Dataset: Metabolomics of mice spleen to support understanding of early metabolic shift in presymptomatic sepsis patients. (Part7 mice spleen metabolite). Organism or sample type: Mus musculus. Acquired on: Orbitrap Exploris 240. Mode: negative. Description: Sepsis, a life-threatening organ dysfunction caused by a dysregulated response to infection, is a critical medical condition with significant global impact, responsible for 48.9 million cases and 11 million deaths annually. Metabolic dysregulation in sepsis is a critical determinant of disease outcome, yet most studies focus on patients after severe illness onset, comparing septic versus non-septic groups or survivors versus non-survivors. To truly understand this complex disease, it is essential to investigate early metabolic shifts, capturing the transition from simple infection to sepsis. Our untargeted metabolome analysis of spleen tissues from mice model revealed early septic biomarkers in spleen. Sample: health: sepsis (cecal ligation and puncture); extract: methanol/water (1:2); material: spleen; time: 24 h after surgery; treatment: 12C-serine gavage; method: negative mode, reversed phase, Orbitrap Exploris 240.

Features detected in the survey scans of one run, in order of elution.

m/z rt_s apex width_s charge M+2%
544.818 468 3.9e4 47 - -
442.167 469 5.2e4 17 - -
396.960 470 2.2e5 3 - -
381.987 470 2.0e5 3 - -
451.970 470 9.9e4 3 - -
464.803 470 4.4e4 34 - -
660.824 470 3.8e4 24 - -
186.904 471 1.4e5 6 - -
397.138 471 4.8e4 5 - -
131.944 471 4.3e4 57 - -
229.145 472 1.1e5 3 - -
219.951 472 1.0e5 15 - -
223.902 472 8.5e4 14 - -
338.874 472 6.0e4 2 - -
147.947 472 5.6e4 28 - -
175.962 472 5.6e4 11 - -
355.158 472 5.0e4 4 - -
515.823 472 4.5e4 9 - -
385.163 472 4.5e4 28 - -
350.858 472 4.3e4 13 - -
315.229 472 6.9e4 3 - -
309.857 472 3.9e4 38 - -
604.792 474 3.9e4 18 - -
315.181 474 8.7e4 3 - -
754.740 474 5.5e4 68 - -
488.238 475 1.7e5 3 1 -
688.753 475 6.2e4 57 - -
349.903 476 4.5e4 199 - -
576.862 477 3.7e4 32 - -
610.810 477 5.1e4 76 - -
438.098 478 2.1e5 3 - -
239.067 478 1.1e5 3 - -
223.134 478 6.5e4 3 - -
541.824 478 3.8e4 34 - -
428.070 479 2.8e5 3 - -
418.041 479 1.1e5 3 - -
180.067 479 8.5e4 2 - -
191.932 479 4.3e4 7 - -
435.206 479 9.4e4 3 - -
104.929 479 4.3e4 114 - -
342.854 479 4.2e4 37 - -
102.934 480 8.3e4 20 - -
83.931 481 5.5e4 43 - -
142.929 481 4.1e4 5 - -
239.129 481 2.8e5 3 - -
195.139 481 6.2e4 3 - -
172.894 481 4.3e4 65 - -
524.775 481 4.0e4 36 - -
178.904 481 3.7e4 41 - -
331.249 482 2.3e5 3 - -
384.935 482 5.6e4 84 - -
473.996 482 5.0e4 7 - -
402.867 482 4.3e4 51 - -
214.051 482 3.9e4 3 - -
437.222 483 3.8e4 5 - -
243.160 483 1.7e5 3 - -
194.082 483 8.0e4 3 - -
223.901 484 1.1e5 18 - -
492.195 484 3.6e4 7 - -
411.881 485 5.7e4 68 - -
617.768 485 4.1e4 50 - -
601.323 485 1.1e5 3 - -
435.207 485 8.5e4 3 - -
682.151 485 8.2e4 3 - -
646.189 485 6.5e4 3 - -
616.769 485 3.8e4 9 - -
658.173 486 5.3e4 3 - -
334.010 487 1.4e5 3 - -
344.038 487 1.3e5 3 - -
369.986 487 7.1e4 3 - -
198.932 487 5.3e4 69 - -
507.876 487 3.9e4 58 - -
227.165 487 1.0e5 4 - -
394.085 487 6.8e4 5 - -
336.026 487 4.8e4 3 - -
346.054 487 4.5e4 3 - -
392.894 489 3.9e4 9 - -
690.750 491 4.1e4 11 - -
278.890 491 4.1e4 23 - -
134.895 491 1.2e5 7 - -
219.951 491 8.5e4 22 - -
174.926 491 5.8e4 16 - -
142.929 491 4.9e4 11 - -
201.867 491 4.2e4 22 - -
235.827 491 3.8e4 7 - -
295.137 492 5.7e4 6 - -
432.065 492 3.9e4 3 - -
238.937 493 1.3e5 46 - -
686.752 493 8.3e4 56 - -
619.766 493 5.3e4 34 - -
669.749 493 4.4e4 67 - -
189.940 493 3.8e4 19 - -
228.908 493 6.3e4 51 - -
289.895 493 4.7e4 44 - -
586.817 494 4.9e4 24 - -
147.939 494 3.7e4 58 - -
223.901 495 1.0e5 7 - -
362.941 495 5.3e4 58 - -
346.863 495 4.4e4 20 - -
470.978 497 1.4e5 3 - -
219.950 497 8.4e4 22 - -
676.797 497 7.6e4 48 - -
604.792 497 4.1e4 8 - -
452.923 498 5.2e4 79 - -
274.960 498 4.6e4 7 - -
480.811 498 4.5e4 39 - -
608.809 498 1.1e5 86 - -
102.934 498 8.6e4 14 - -
257.176 498 6.0e4 3 - -
223.901 499 1.2e5 20 - -
93.909 499 5.2e4 55 - -
556.720 499 3.8e4 21 - -
224.909 500 5.5e4 53 - -
129.976 500 9.4e4 115 - -
343.212 500 6.6e4 3 - -
478.777 500 5.4e4 109 - -
573.789 500 4.6e4 37 - -
100.953 500 3.9e4 16 - -
523.774 501 5.5e4 30 - -
237.873 501 4.7e4 46 - -
143.932 501 4.3e4 61 - -
325.907 501 3.7e4 27 - -
204.897 501 3.7e4 11 - -
169.925 502 2.4e5 65 - -
157.899 502 2.2e5 60 - -
240.872 502 1.3e5 57 - -
230.843 502 1.2e5 49 - -
293.885 502 1.2e5 49 - -
283.856 502 6.1e4 30 - -
476.831 502 5.7e4 76 - -
106.944 502 5.1e4 45 - -
212.921 502 4.5e4 34 - -
259.872 502 4.4e4 7 - -
312.836 502 3.7e4 7 - -
143.935 502 1.8e5 70 - -
171.879 502 4.9e4 46 - -
690.750 502 3.7e4 26 - -
159.897 503 1.4e5 58 - -
393.894 503 5.0e4 72 - -
576.862 503 4.0e4 11 - -
514.894 504 5.4e4 58 - -
243.890 504 1.7e5 70 - -
524.775 504 5.4e4 38 - -
657.749 504 4.6e4 69 - -
738.767 504 4.4e4 26 - -
343.260 505 2.4e5 3 1 -
437.221 505 4.0e4 3 - -
87.925 505 3.7e4 57 - -
152.978 505 3.7e4 3 - -
102.934 506 6.8e4 4 - -
209.919 506 4.6e4 16 - -
328.213 506 1.8e5 3 - -
286.051 506 6.5e4 3 - -
218.952 506 4.0e4 24 - -
474.781 506 4.0e4 47 - -
443.831 507 1.3e5 80 - -
219.949 507 7.8e4 6 - -
257.920 507 4.3e4 24 - -
468.817 507 3.8e4 7 - -
458.862 508 3.8e4 53 - -
195.874 508 8.3e4 39 - -
299.234 508 8.0e4 3 - -
190.934 508 6.7e4 60 - -
305.861 508 3.9e4 87 - -
123.878 509 9.9e4 51 - -
308.864 509 4.0e4 21 - -
387.287 510 8.8e4 3 - -
426.829 510 4.5e4 80 - -
624.754 510 4.4e4 63 - -
251.938 510 4.0e4 39 - -
654.806 510 4.5e4 51 - -
223.901 511 1.2e5 19 - -
209.834 511 1.1e5 57 - -
216.864 511 9.1e4 53 - -
193.857 511 8.4e4 32 - -
184.856 511 6.2e4 39 - -
83.931 511 5.5e4 12 - -
165.894 511 4.6e4 26 - -
464.880 511 4.2e4 17 - -
547.054 511 3.9e4 3 - -
333.135 512 2.1e5 3 - -
350.125 512 1.8e5 3 - -
176.910 512 1.0e5 57 - -
401.123 512 9.6e4 3 - -
206.855 512 5.9e4 18 - -
530.792 512 4.1e4 15 - -
348.839 512 3.7e4 37 - -
185.845 512 1.1e5 37 - -
151.884 512 6.3e4 27 - -
511.828 513 6.6e4 47 - -
235.858 513 5.9e4 61 - -
309.857 513 4.0e4 35 - -
278.890 513 3.7e4 17 - -
174.926 514 4.6e4 20 - -
517.779 514 3.8e4 21 - -
221.842 514 3.8e4 23 - -
365.140 514 1.7e5 7 - -
226.892 514 1.7e5 58 - -
433.128 514 6.2e4 8 - -
382.131 514 5.9e4 7 - -
647.046 514 5.3e4 7 - -
511.071 514 4.0e4 7 - -
102.934 515 7.6e4 16 - -
443.084 515 5.8e4 7 - -
130.984 515 3.8e4 26 - -
228.846 516 1.8e5 51 - -
129.867 516 1.7e5 57 - -
161.850 516 1.4e5 51 - -
91.912 516 1.4e5 62 - -
150.877 516 1.3e5 59 - -
214.867 516 1.3e5 43 - -
191.860 516 7.2e4 59 - -
269.877 516 7.0e4 20 - -
312.836 516 4.2e4 5 - -
213.873 516 9.8e4 45 - -
446.906 516 6.3e4 36 - -
556.816 516 4.6e4 15 - -
660.824 516 4.5e4 37 - -
309.153 516 3.9e4 11 - -
295.882 517 4.5e4 60 - -
180.906 518 9.2e4 47 - -
233.155 518 6.0e4 3 - -
541.824 518 4.8e4 33 - -
464.803 518 4.2e4 28 - -
327.906 518 4.0e4 12 - -
357.922 518 3.7e4 13 - -
247.902 518 8.9e4 50 - -
222.901 518 5.0e4 26 - -
136.984 518 4.4e4 30 - -
256.867 518 4.0e4 24 - -
219.863 519 1.7e5 55 - -
114.918 519 1.1e5 58 - -
210.867 519 5.9e4 61 - -
165.844 519 5.0e4 25 - -
544.819 519 4.0e4 23 - -
188.888 519 4.0e4 40 - -
303.913 520 1.5e5 63 - -
242.887 520 8.8e4 60 - -
136.902 520 6.5e4 45 - -
163.978 520 5.1e4 64 - -
165.933 520 5.0e4 39 - -
199.900 520 4.5e4 60 - -
133.904 520 4.2e4 58 - -
132.923 520 3.9e4 9 - -
271.874 520 3.7e4 17 - -
197.902 521 5.2e4 62 - -
410.812 521 4.5e4 60 - -
171.886 521 4.1e4 51 - -
119.908 522 2.6e5 51 - -
279.906 522 2.4e5 52 - -
289.934 522 2.3e5 64 - -
313.239 522 2.2e5 3 1 -
252.916 522 1.8e5 59 - -
163.897 522 1.3e5 29 - -
163.847 522 1.1e5 51 - -
458.161 522 1.1e5 3 - -
200.859 522 1.0e5 5 - -
121.905 522 9.4e4 3 - -
448.132 522 8.3e4 4 - -
281.902 522 8.1e4 39 - -
201.867 522 7.0e4 5 - -
205.883 522 5.0e4 7 - -
505.801 522 4.8e4 42 - -
212.921 522 4.7e4 11 - -
604.792 522 4.4e4 27 - -
339.859 522 4.2e4 3 - -
576.862 522 4.0e4 10 - -
594.838 522 3.8e4 11 - -
204.018 522 5.9e4 51 - -
302.912 522 5.6e4 51 - -
147.939 522 4.5e4 14 - -
417.849 522 3.8e4 16 - -
88.933 523 4.6e4 61 - -
294.880 523 4.2e4 62 - -
186.934 523 3.7e4 5 - -
203.886 524 2.7e5 63 - -
349.836 524 1.7e5 57 - -
133.907 524 1.6e5 63 - -
339.807 524 5.6e4 55 - -
458.862 524 4.2e4 6 - -
158.908 525 2.2e5 61 - -
219.951 525 9.3e4 14 - -
724.703 525 5.3e4 26 - -
102.933 526 8.3e4 7 - -
738.767 526 4.3e4 10 - -
121.923 526 3.8e4 3 - -
278.890 527 4.3e4 47 - -
406.862 527 3.8e4 13 - -
380.922 527 4.3e4 41 - -
384.874 527 3.7e4 13 - -
569.206 528 2.4e5 5 1 -
229.937 528 9.8e4 7 - -
543.256 528 5.8e4 3 - -
293.178 528 5.3e4 4 - -
248.922 528 4.2e4 23 - -
290.890 528 3.7e4 5 - -
693.211 529 2.5e5 4 1 -
845.601 529 2.4e5 3 1 -
657.161 529 2.2e5 4 1 29
540.234 529 2.2e5 3 1 23
876.530 529 2.1e5 3 - -
624.215 529 1.9e5 4 - -
421.227 529 1.9e5 4 - -
559.177 529 1.8e5 5 1 40
579.218 529 1.7e5 4 1 -
552.234 529 1.7e5 3 1 98
403.953 529 1.6e5 6 1 -
559.237 529 1.6e5 4 1 42
615.268 529 1.6e5 4 1 -
470.288 529 1.5e5 3 - -
725.149 529 1.4e5 4 - -
609.252 529 1.4e5 4 1 -
527.275 529 1.3e5 4 - -
541.264 529 1.3e5 4 - -
255.929 529 1.3e5 6 - -
410.299 529 1.2e5 3 - -
761.199 529 1.2e5 4 - -
390.907 529 1.2e5 6 - -
565.239 529 1.0e5 3 - -
715.200 529 1.0e5 4 - -
647.206 529 1.0e5 4 - -
692.205 529 9.2e4 4 - -
703.166 529 8.9e4 4 - -
110.976 529 8.8e4 4 - -
456.305 529 8.5e4 3 - -
793.137 529 7.7e4 4 - -
620.224 529 7.4e4 3 - -
544.204 529 7.2e4 4 - -
573.219 529 7.1e4 4 - -
496.284 529 6.4e4 3 - -
755.181 529 6.0e4 3 - -
469.264 529 6.0e4 3 - -
276.875 529 5.9e4 9 - -
442.167 529 5.5e4 3 - -
615.193 529 5.4e4 3 - -
555.196 529 5.4e4 3 - -
444.879 529 5.0e4 5 - -
186.934 529 5.0e4 20 - -
727.149 529 5.0e4 3 - -
175.942 529 4.9e4 20 - -
189.940 529 4.8e4 7 - -
158.939 529 4.4e4 37 - -
187.098 529 4.3e4 16 - -
190.923 529 3.9e4 9 - -
745.226 529 3.8e4 3 - -
186.114 529 3.8e4 11 - -
202.929 529 3.8e4 49 - -
569.307 529 3.8e4 3 - -
340.203 529 3.7e4 7 - -
300.920 529 9.5e4 7 - -
392.907 529 9.1e4 11 - -
677.238 529 8.4e4 3 - -
455.187 529 6.4e4 5 - -
705.168 529 5.0e4 3 - -
174.951 529 4.3e4 83 - -
141.936 529 4.3e4 16 - -
582.181 529 4.2e4 3 - -
353.200 529 4.1e4 3 - -
84.991 529 3.9e4 13 - -
297.925 530 5.1e4 20 - -
199.887 530 4.5e4 103 - -
614.187 530 3.9e4 3 - -
305.870 530 3.7e4 9 - -
436.132 531 1.9e5 3 - -
446.161 531 1.9e5 3 1 -
219.951 531 9.2e4 14 - -
438.129 531 7.1e4 3 - -
393.250 531 6.8e4 3 - -
474.106 531 5.3e4 3 - -
515.824 531 4.3e4 18 - -
385.163 531 4.2e4 21 - -
397.138 531 4.2e4 5 - -
98.939 531 1.2e5 3 - -
472.109 531 1.0e5 3 - -
426.829 531 3.9e4 10 - -
131.944 531 3.9e4 39 - -
377.162 532 1.1e5 3 - -
394.152 532 1.0e5 3 - -
445.149 532 7.1e4 3 - -
212.921 532 3.9e4 5 - -
458.862 533 4.3e4 27 - -
669.749 533 4.2e4 22 - -
576.862 533 3.7e4 4 - -
462.878 533 8.2e4 13 - -
190.934 533 7.3e4 26 - -
141.913 533 5.2e4 35 - -
270.971 534 4.3e4 127 - -
274.960 534 3.9e4 13 - -
793.690 534 3.8e4 11 - -
308.864 535 3.9e4 37 - -
544.998 536 9.2e4 3 - -
233.890 536 3.7e4 32 - -
241.914 537 9.7e4 3 - -
530.025 537 5.9e4 3 - -
184.856 537 5.1e4 14 - -
160.893 537 4.9e4 53 - -
87.925 537 4.1e4 11 - -
302.874 537 3.9e4 31 - -
525.087 537 8.1e4 6 - -
136.906 537 3.9e4 25 - -
